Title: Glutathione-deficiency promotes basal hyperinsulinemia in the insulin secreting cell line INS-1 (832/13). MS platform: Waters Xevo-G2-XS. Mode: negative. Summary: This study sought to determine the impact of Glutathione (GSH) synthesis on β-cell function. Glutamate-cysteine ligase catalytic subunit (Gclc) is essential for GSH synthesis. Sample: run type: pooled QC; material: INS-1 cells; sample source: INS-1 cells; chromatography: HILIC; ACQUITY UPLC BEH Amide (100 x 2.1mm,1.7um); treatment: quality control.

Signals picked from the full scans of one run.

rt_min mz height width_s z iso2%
6.50 562.092 1.2e5 3 1 9
6.51 387.049 1.1e5 1 1 -
6.54 133.014 6.7e5 6 1 1
6.54 115.002 1.9e5 6 1 1
6.56 376.102 1.3e6 5 1 1
6.56 256.060 1.1e5 2 1 2
6.69 308.098 9.2e5 4 1 1
6.69 290.088 1.1e5 4 1 2
6.88 294.082 1.2e5 4 1 -
6.88 346.056 2.2e5 3 1 1
6.94 463.174 2.3e5 2 1 2
6.97 440.132 9.1e5 2 1 2
6.97 477.190 1.3e5 1 1 -
6.98 424.047 1.5e5 1 - -
6.99 174.936 2.7e5 3 1 -
7.00 540.054 1.1e6 3 1 2
7.00 96.960 1.7e6 4 - -
7.00 558.065 2.6e5 2 1 2
7.01 194.927 3.5e5 3 1 8
7.01 98.956 1.1e5 3 - -
7.03 282.030 1.2e5 2 1 -
7.05 302.534 2.7e5 3 1 -
7.05 606.080 5.5e6 5 1 14
7.05 684.051 3.9e5 4 1 6
7.06 402.996 8.1e5 3 1 1
7.06 606.444 2.2e5 3 - -
7.06 628.058 1.9e5 4 1 3
7.06 503.117 1.3e5 2 1 6
7.06 606.323 1.2e6 4 - -
7.06 300.039 1.0e6 4 1 3
7.06 606.640 2.7e5 4 - -
7.06 607.655 1.3e5 4 - -
7.06 607.533 1.2e5 4 - -
7.06 607.811 1.1e5 3 - -
7.09 238.891 1.9e6 2 - -
7.10 420.995 1.1e6 3 1 3
7.11 323.028 1.3e6 4 1 1
7.11 647.063 6.6e5 2 1 3
7.13 424.048 1.5e5 2 1 8
7.13 428.026 1.9e5 2 1 2
7.14 291.084 4.8e5 2 1 -
7.14 300.046 1.3e5 2 1 -
7.14 420.995 2.1e5 1 1 -
7.16 600.312 2.9e5 2 1 4
7.17 238.891 2.3e6 8 - -
7.17 236.901 2.6e5 6 - -
7.17 414.846 9.2e5 2 1 -
7.17 96.965 4.3e5 7 - -
7.17 194.946 1.7e5 5 - -
7.17 334.878 1.6e5 4 1 12
7.17 316.868 1.2e5 3 1 -
7.17 298.859 1.0e5 3 - -
7.18 176.934 1.5e6 4 1 1
7.19 78.957 8.4e5 6 - -
7.19 613.138 5.2e5 3 1 3
7.19 158.924 2.6e5 4 - -
7.19 401.013 1.8e5 2 1 -
7.20 291.084 2.9e5 4 - -
7.25 566.123 1.3e5 2 1 11
7.26 402.994 4.0e5 3 1 2
7.26 565.047 9.1e5 5 - -
7.30 291.084 5.1e5 3 1 -
7.30 566.123 1.2e5 3 - -
7.31 604.057 2.8e5 5 1 -
7.32 303.082 1.7e5 2 1 2
7.34 351.103 1.6e5 2 1 -
7.39 259.024 1.5e5 3 - -
7.40 606.074 1.7e5 9 1 3
7.41 588.075 1.7e5 2 1 3
7.42 408.010 1.1e5 3 1 2
7.42 426.023 3.3e6 3 1 2
7.42 426.229 3.0e5 3 1 -
7.42 354.060 1.1e5 2 1 5
7.46 242.079 2.0e5 4 1 -
7.46 168.042 5.7e5 4 1 1
7.46 294.082 1.9e5 7 1 2
7.55 762.365 1.4e5 3 1 7
7.56 261.071 5.8e5 2 1 1
7.60 191.019 1.5e6 12 1 1
7.60 111.008 2.3e5 12 1 -
7.64 196.975 1.5e5 2 1 4
7.65 402.996 1.6e6 3 1 2
7.67 890.437 9.9e4 2 3 -
7.75 259.024 9.8e4 2 - -
7.76 425.080 1.6e6 2 1 7
7.77 610.113 4.6e5 2 1 9
7.77 944.455 1.4e5 2 3 -
7.78 402.996 2.2e5 4 - -
7.78 480.981 2.0e5 3 1 -
7.78 852.743 1.4e5 2 3 -
7.78 495.955 1.2e5 3 1 3
7.79 408.010 1.5e5 3 - -
7.79 587.979 1.0e5 4 1 18
7.80 426.022 4.8e5 5 1 1
7.80 506.213 4.4e5 4 1 -
7.80 527.965 1.6e5 5 1 5
7.80 506.328 1.4e5 3 1 -
7.80 506.507 1.2e5 3 - -
7.80 505.991 4.5e6 5 1 4
7.80 238.891 1.1e5 3 - -
7.82 338.988 4.5e5 2 1 2
7.82 579.028 2.2e6 1 1 3
7.82 579.269 1.1e5 1 - -
7.83 423.124 2.2e5 3 1 -
7.84 906.758 1.8e5 2 3 -
7.84 425.080 1.7e5 2 - -
7.85 173.104 3.9e5 3 1 -
7.86 131.080 1.9e5 4 1 -
7.87 302.053 3.2e6 3 1 2
7.87 320.063 1.9e6 3 1 2
7.87 240.050 1.1e6 3 1 1
7.87 284.042 1.2e5 2 1 -
7.87 110.024 2.0e5 3 - -
7.87 328.047 1.4e5 3 1 2
7.90 1187.560 2.5e5 2 2 -
7.90 791.369 1.7e5 2 3 -
7.91 587.132 1.9e5 3 1 9
7.93 503.972 2.7e5 3 - -
7.93 318.856 1.4e5 2 - -
7.93 238.891 1.1e5 2 - -
7.93 482.963 3.8e6 3 1 4
7.93 483.180 3.8e5 2 - -
7.93 402.994 3.7e5 3 1 -
7.93 483.468 9.7e4 2 - -
7.94 384.984 1.1e5 2 - -
7.95 298.912 3.1e5 2 1 1
7.98 611.395 1.3e5 2 - -
7.98 305.067 1.2e5 2 2 -
7.99 611.142 1.9e6 2 1 12
8.01 481.975 2.6e5 2 - -
8.01 307.152 1.7e5 3 - -
8.01 145.098 1.6e6 3 1 -
8.03 535.084 1.3e5 2 2 -
8.03 449.106 9.9e5 2 1 2
8.04 521.983 1.4e5 2 1 2
8.04 773.199 3.6e5 2 1 11
8.07 136.963 3.8e5 3 1 1
9.54 172.958 2.8e5 57 - -
9.55 232.925 1.1e5 45 - -
9.70 325.185 1.2e6 10 1 -
9.70 311.169 1.2e5 11 - -
9.72 339.200 4.1e5 10 1 -
9.76 255.235 3.1e5 8 - -
10.07 94.980 5.3e5 28 - -
10.07 76.969 2.0e5 27 - -
10.07 119.017 1.2e5 31 1 3
10.08 172.958 1.8e5 15 - -
10.09 196.993 1.2e5 18 1 -
10.22 255.232 2.4e5 3 - -
10.36 255.232 1.8e5 5 - -
10.43 255.235 1.6e5 2 - -
10.47 255.232 1.7e5 2 - -
10.52 255.235 1.6e5 9 - -
11.82 255.232 2.0e5 76 - -
